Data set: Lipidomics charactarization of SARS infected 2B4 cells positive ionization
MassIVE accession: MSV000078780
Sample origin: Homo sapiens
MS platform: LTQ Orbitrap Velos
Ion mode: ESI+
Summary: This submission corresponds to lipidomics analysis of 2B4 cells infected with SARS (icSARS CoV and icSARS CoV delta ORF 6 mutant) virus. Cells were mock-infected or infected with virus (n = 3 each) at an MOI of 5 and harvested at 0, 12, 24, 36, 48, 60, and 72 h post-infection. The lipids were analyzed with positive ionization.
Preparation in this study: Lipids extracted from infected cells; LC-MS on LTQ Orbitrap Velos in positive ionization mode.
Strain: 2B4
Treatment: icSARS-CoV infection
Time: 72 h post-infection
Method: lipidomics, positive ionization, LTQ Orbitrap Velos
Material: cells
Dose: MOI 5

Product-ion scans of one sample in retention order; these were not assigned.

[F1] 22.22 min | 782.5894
dominant (> 60 %): 723.507
major (25–60 %): 764.482 / 183.993 / 765.462 / 445.192 / 747.536
minor (5–25 %): 726.460 / 501.258 / 597.477 / 641.474 / 599.498 / 724.671 / 722.739 / 684.419 / 600.433 / 315.248 / 627.686 / 746.400 / 626.497 / 419.255 / 408.437 / 282.213 / 773.698 / 628.597 / 736.491 / 509.466
trace (≤ 5 %): 604.684 / 605.583

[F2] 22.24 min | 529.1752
dominant (> 60 %): 512.005
major (25–60 %): 473.287
minor (5–25 %): 455.323 / 387.296 / 340.014 / 510.411 / 388.274
trace (≤ 5 %): 155.099

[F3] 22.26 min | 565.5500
dominant (> 60 %): 548.430
major (25–60 %): 283.258 / 547.402
minor (5–25 %): 342.198 / 284.321 / 282.260 / 341.250 / 509.330 / 310.264 / 225.155 / 556.984 / 306.241
trace (≤ 5 %): 309.203 / 529.358 / 519.348 / 219.111

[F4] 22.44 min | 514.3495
dominant (> 60 %): 270.278
major (25–60 %): 385.198 / 329.136 / 441.260
minor (5–25 %): 288.289 / 367.190 / 311.129 / 270.205 / 399.320 / 271.281 / 325.177 / 443.347 / 400.324 / 444.349 / 358.281 / 306.003 / 407.380 / 166.881 / 227.124 / 310.691 / 467.393 / 464.357 / 475.924

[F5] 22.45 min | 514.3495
dominant (> 60 %): 441.222
major (25–60 %): 497.281
minor (5–25 %): 496.422 / 270.215 / 385.166

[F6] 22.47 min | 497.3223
dominant (> 60 %): 441.214
major (25–60 %): 184.072
minor (5–25 %): 381.213 / 185.076 / 104.107 / 385.151 / 342.306 / 451.292 / 423.279 / 270.276
trace (≤ 5 %): 397.246

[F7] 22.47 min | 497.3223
dominant (> 60 %): 441.187 / 479.314
minor (5–25 %): 480.327 / 442.197 / 451.265 / 461.191 / 342.267 / 381.150 / 367.142 / 184.008 / 478.478
trace (≤ 5 %): 459.206

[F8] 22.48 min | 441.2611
dominant (> 60 %): 385.192
minor (5–25 %): 441.259 / 329.131

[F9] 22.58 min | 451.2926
dominant (> 60 %): 415.313
minor (5–25 %): 381.200 / 451.289 / 351.188 / 433.295
trace (≤ 5 %): 421.288

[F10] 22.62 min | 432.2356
dominant (> 60 %): 415.197 / 171.073 / 172.068
major (25–60 %): 414.252 / 288.169 / 376.205
minor (5–25 %): 329.262 / 361.228 / 315.184 / 273.157 / 358.201 / 413.303 / 385.243 / 317.241 / 423.361 / 316.227 / 330.267 / 375.276 / 320.897 / 173.066 / 386.248 / 362.234 / 212.138 / 147.020 / 322.860 / 397.330 / 349.256
trace (≤ 5 %): 289.166

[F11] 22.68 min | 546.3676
dominant (> 60 %): 529.339
minor (5–25 %): 528.452 / 177.016 / 249.038
trace (≤ 5 %): 511.360

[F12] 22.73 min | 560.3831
dominant (> 60 %): 543.375
major (25–60 %): 542.403
minor (5–25 %): 417.194 / 343.203 / 490.392 / 504.288 / 525.418 / 419.303 / 243.191 / 291.179 / 235.111 / 524.339 / 514.386
trace (≤ 5 %): 500.379 / 446.365 / 434.224

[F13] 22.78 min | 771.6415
dominant (> 60 %): 754.542
major (25–60 %): 753.506
minor (5–25 %): 184.049 / 630.539 / 711.563 / 755.581 / 487.293 / 673.581 / 531.279 / 408.310 / 407.387 / 433.321 / 364.354 / 629.082 / 325.316
trace (≤ 5 %): 586.650 / 571.799 / 309.219 / 642.485 / 383.725 / 728.535 / 599.667 / 337.369 / 735.667 / 311.183

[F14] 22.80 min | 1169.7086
dominant (> 60 %): 1151.659
major (25–60 %): 698.609 / 536.519
minor (5–25 %): 860.556 / 716.545 / 518.586 / 878.576
trace (≤ 5 %): 1152.757

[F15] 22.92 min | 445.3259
dominant (> 60 %): 345.195
minor (5–25 %): 427.272 / 389.207 / 415.297 / 429.059 / 346.209

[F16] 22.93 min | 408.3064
dominant (> 60 %): 250.151 / 221.119 / 266.131 / 362.294
major (25–60 %): 352.218 / 406.268 / 390.262 / 249.120
minor (5–25 %): 222.130 / 391.289 / 220.130 / 248.140 / 294.148 / 334.266
trace (≤ 5 %): 296.297 / 295.160

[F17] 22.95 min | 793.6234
dominant (> 60 %): 608.545 / 457.215 / 455.185 / 775.465 / 459.202
major (25–60 %): 776.444 / 606.552 / 652.554
minor (5–25 %): 607.519 / 483.173 / 431.220 / 183.995 / 757.585 / 458.244 / 653.561 / 357.184 / 758.660 / 385.253 / 460.186 / 737.100 / 311.319 / 621.620 / 456.216 / 605.615 / 676.100 / 695.528 / 766.791 / 777.317

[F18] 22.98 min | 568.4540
dominant (> 60 %): 358.167
major (25–60 %): 281.097
minor (5–25 %): 195.065 / 550.413

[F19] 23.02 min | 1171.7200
dominant (> 60 %): 1153.683 / 1171.708
major (25–60 %): 302.268
minor (5–25 %): 700.532 / 1115.672 / 1154.762 / 1086.612 / 716.657 / 1136.671 / 861.906 / 968.713 / 536.526 / 1125.495 / 862.604 / 1036.666 / 698.765 / 880.507 / 921.400 / 1111.561 / 982.543 / 1142.691 / 870.476
trace (≤ 5 %): 1127.848 / 1068.696 / 609.418 / 303.272 / 382.758 / 627.646

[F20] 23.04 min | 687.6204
dominant (> 60 %): 669.433 / 670.346
major (25–60 %): 302.230 / 631.399 / 183.979
minor (5–25 %): 651.533 / 652.458 / 589.474 / 272.338 / 556.469 / 446.062 / 657.435 / 671.018 / 273.253 / 641.478 / 351.242 / 643.562 / 428.275 / 672.046 / 284.330 / 432.208 / 598.120 / 678.888 / 627.414 / 546.541 / 626.515 / 659.659 / 549.505

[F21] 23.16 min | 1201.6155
dominant (> 60 %): 1201.633
minor (5–25 %): 1119.636 / 1120.633
trace (≤ 5 %): 1131.643 / 1132.632 / 1157.770 / 1145.688 / 1109.204 / 1166.491

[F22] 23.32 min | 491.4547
dominant (> 60 %): 210.154 / 474.442
major (25–60 %): 227.181
minor (5–25 %): 435.205

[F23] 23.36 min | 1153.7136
dominant (> 60 %): 1135.830
major (25–60 %): 520.543
minor (5–25 %): 844.616 / 700.573 / 846.661 / 845.680 / 682.697 / 862.656 / 1118.638 / 888.477 / 1136.838 / 848.629 / 869.589 / 1038.561 / 518.521 / 887.311 / 841.427 / 502.510 / 861.849 / 549.435
trace (≤ 5 %): 1036.682 / 507.475 / 1037.756 / 522.640 / 950.627 / 1090.851

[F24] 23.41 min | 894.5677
dominant (> 60 %): 709.352 / 765.348
major (25–60 %): 653.230 / 747.411
minor (5–25 %): 691.380 / 708.679 / 821.328 / 803.455 / 597.219 / 859.539
trace (≤ 5 %): 543.299

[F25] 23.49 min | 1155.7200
dominant (> 60 %): 1138.605 / 1137.714 / 1095.822
major (25–60 %): 1109.616
minor (5–25 %): 1142.615 / 928.150 / 1139.860 / 1120.800 / 700.559 / 864.925 / 846.574 / 466.515 / 817.559 / 1099.902 / 746.147 / 1063.654 / 883.459 / 1093.826 / 776.764 / 756.510 / 963.729 / 1019.674 / 523.329 / 519.269 / 990.781 / 863.683 / 1119.877 / 1096.472

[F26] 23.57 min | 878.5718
dominant (> 60 %): 749.367
major (25–60 %): 693.312 / 731.403
minor (5–25 %): 787.491 / 805.393 / 860.602 / 843.560 / 527.286 / 637.289 / 619.479 / 675.336
trace (≤ 5 %): 861.574

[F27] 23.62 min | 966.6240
dominant (> 60 %): 837.449 / 893.496
major (25–60 %): 875.529 / 819.474
minor (5–25 %): 931.660 / 949.619 / 948.715

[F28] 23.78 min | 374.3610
dominant (> 60 %): 356.310 / 326.315
minor (5–25 %): 357.270 / 298.277 / 355.346 / 327.367 / 121.980 / 338.362 / 312.283 / 318.237

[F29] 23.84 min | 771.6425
dominant (> 60 %): 753.450
major (25–60 %): 244.063 / 754.493 / 228.051 / 173.096 / 459.253 / 227.288
minor (5–25 %): 599.639 / 209.101 / 184.045 / 211.084 / 670.495 / 713.592 / 353.269 / 735.475 / 428.768 / 460.414 / 175.202 / 666.614 / 725.812 / 431.523 / 632.197 / 727.651 / 407.129 / 717.608 / 543.302 / 597.318 / 391.339

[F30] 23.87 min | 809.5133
dominant (> 60 %): 624.515
minor (5–25 %): 549.489 / 791.538 / 792.582 / 749.431 / 623.608
trace (≤ 5 %): 184.023

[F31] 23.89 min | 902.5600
dominant (> 60 %): 884.621
major (25–60 %): 885.749
minor (5–25 %): 642.572 / 717.594 / 858.420 / 862.595 / 868.697 / 603.518 / 660.671 / 866.711 / 646.515 / 856.629 / 740.597 / 284.172 / 867.649 / 846.560 / 681.699
trace (≤ 5 %): 813.485 / 699.552 / 539.310 / 773.630 / 627.450 / 850.762 / 872.604 / 626.465 / 752.973

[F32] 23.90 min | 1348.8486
dominant (> 60 %): 1170.677 / 1304.672 / 1205.835 / 1250.820
major (25–60 %): 1292.819 / 1088.882 / 1313.413 / 1207.890 / 1124.735 / 796.360
minor (5–25 %): 1234.823 / 1123.789

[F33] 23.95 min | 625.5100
dominant (> 60 %): 337.168
major (25–60 %): 338.166 / 281.112 / 314.236
minor (5–25 %): 313.242 / 339.255 / 315.245 / 341.247 / 282.104 / 368.233 / 140.987 / 239.157 / 237.078 / 414.195 / 607.463
trace (≤ 5 %): 293.145 / 332.265 / 240.164 / 171.070

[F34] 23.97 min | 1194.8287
dominant (> 60 %): 903.717 / 1176.847
major (25–60 %): 1138.690 / 902.648 / 1159.619 / 1103.602 / 1148.031 / 1115.027 / 893.534 / 1057.676
minor (5–25 %): 1177.789 / 549.586 / 904.660 / 1185.773 / 1141.686 / 1002.536 / 1150.617 / 991.355 / 1161.303 / 874.354 / 1069.126 / 1145.850 / 1047.374 / 1131.630 / 854.310 / 808.450 / 1075.783 / 1064.580

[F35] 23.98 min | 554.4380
dominant (> 60 %): 211.028
major (25–60 %): 344.163 / 267.074 / 295.137
minor (5–25 %): 536.406 / 510.406 / 270.229 / 506.407 / 537.376 / 304.240 / 372.208 / 326.164 / 498.306
trace (≤ 5 %): 518.374

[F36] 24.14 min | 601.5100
dominant (> 60 %): 314.242
major (25–60 %): 313.255 / 315.246
minor (5–25 %): 270.190 / 269.184
trace (≤ 5 %): 271.190

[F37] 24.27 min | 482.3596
dominant (> 60 %): 465.314
minor (5–25 %): 464.308 / 409.253 / 259.101 / 426.253

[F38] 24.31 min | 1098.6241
dominant (> 60 %): 833.441
major (25–60 %): 857.432 / 549.296
minor (5–25 %): 289.143 / 983.479 / 573.369 / 909.515 / 1081.700 / 793.320 / 965.594
trace (≤ 5 %): 777.405 / 1080.901

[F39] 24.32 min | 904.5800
dominant (> 60 %): 886.629
major (25–60 %): 887.668 / 286.923
minor (5–25 %): 868.624 / 644.562 / 869.646 / 875.647 / 860.568 / 287.996 / 858.229 / 844.731 / 848.523 / 870.714 / 686.625 / 687.614 / 874.690
trace (≤ 5 %): 599.601 / 468.431 / 876.548 / 800.630 / 490.920

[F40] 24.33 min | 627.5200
dominant (> 60 %): 340.260 / 341.267
major (25–60 %): 339.250
minor (5–25 %): 270.171 / 269.183
trace (≤ 5 %): 203.121

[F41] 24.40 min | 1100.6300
dominant (> 60 %): 835.469 / 834.492
major (25–60 %): 859.556 / 550.340
minor (5–25 %): 858.473 / 1083.720 / 549.339 / 985.619 / 551.326 / 289.148 / 911.585 / 290.171 / 833.511 / 1082.602 / 574.344 / 794.411 / 795.403 / 778.459 / 967.551
trace (≤ 5 %): 984.662 / 910.777 / 743.378

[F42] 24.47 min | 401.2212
dominant (> 60 %): 345.147
major (25–60 %): 401.225
minor (5–25 %): 383.294

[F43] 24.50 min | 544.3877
dominant (> 60 %): 526.359
major (25–60 %): 488.270 / 527.322 / 509.355
minor (5–25 %): 525.553 / 184.076 / 383.147 / 508.313 / 401.273 / 487.433 / 457.283 / 270.291 / 316.315 / 332.251 / 498.401 / 535.196 / 470.333 / 288.233 / 418.229 / 497.303 / 474.238 / 500.434 / 485.312 / 446.280 / 304.264 / 397.352 / 484.410
trace (≤ 5 %): 285.220

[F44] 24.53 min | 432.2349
dominant (> 60 %): 311.273
major (25–60 %): 415.233 / 414.339
minor (5–25 %): 376.203 / 375.280 / 413.355 / 312.216 / 320.931
trace (≤ 5 %): 386.298

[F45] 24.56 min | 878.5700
dominant (> 60 %): 860.557
major (25–60 %): 510.470
minor (5–25 %): 861.513 / 594.360 / 184.109 / 842.759 / 749.419 / 850.617 / 712.395 / 693.375 / 843.688 / 844.692 / 748.792 / 834.684 / 818.589 / 287.029 / 623.452
trace (≤ 5 %): 492.413 / 640.444 / 737.505 / 618.603 / 822.431

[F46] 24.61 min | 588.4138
dominant (> 60 %): 132.072
major (25–60 %): 571.433 / 313.279 / 570.404
minor (5–25 %): 314.273 / 532.307 / 392.367 / 553.364 / 341.345 / 342.275
trace (≤ 5 %): 579.517 / 552.449

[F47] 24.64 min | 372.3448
dominant (> 60 %): 270.278
major (25–60 %): 129.077
minor (5–25 %): 354.322 / 283.230
trace (≤ 5 %): 316.247

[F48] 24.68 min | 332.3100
dominant (> 60 %): 122.020 / 314.247 / 284.299
major (25–60 %): 315.232
minor (5–25 %): 297.194 / 276.141 / 313.289
trace (≤ 5 %): 285.241 / 234.088 / 177.231

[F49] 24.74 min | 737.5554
dominant (> 60 %): 719.514 / 475.351
major (25–60 %): 601.495 / 552.495 / 720.458 / 263.229
minor (5–25 %): 301.213 / 183.985 / 681.521 / 583.533 / 455.247 / 728.473 / 639.525 / 245.191 / 210.978 / 303.225 / 265.240 / 701.523 / 319.194 / 339.382 / 729.273 / 473.269 / 527.512 / 602.531 / 350.367 / 663.617 / 702.573 / 707.443

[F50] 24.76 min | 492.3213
dominant (> 60 %): 475.309 / 474.384
major (25–60 %): 436.218 / 270.225 / 210.121
minor (5–25 %): 338.325 / 227.166 / 211.112 / 435.156 / 249.091 / 473.532

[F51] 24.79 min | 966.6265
dominant (> 60 %): 841.542 / 897.575 / 931.676 / 819.463
major (25–60 %): 803.440 / 837.450 / 785.451 / 859.506 / 781.449 / 875.478 / 259.092 / 639.500
minor (5–25 %): 545.249 / 763.443 / 915.445 / 948.570 / 747.344 / 725.370 / 527.300 / 949.620 / 893.534 / 930.683 / 489.299 / 637.385 / 583.427 / 903.644 / 707.329 / 910.599
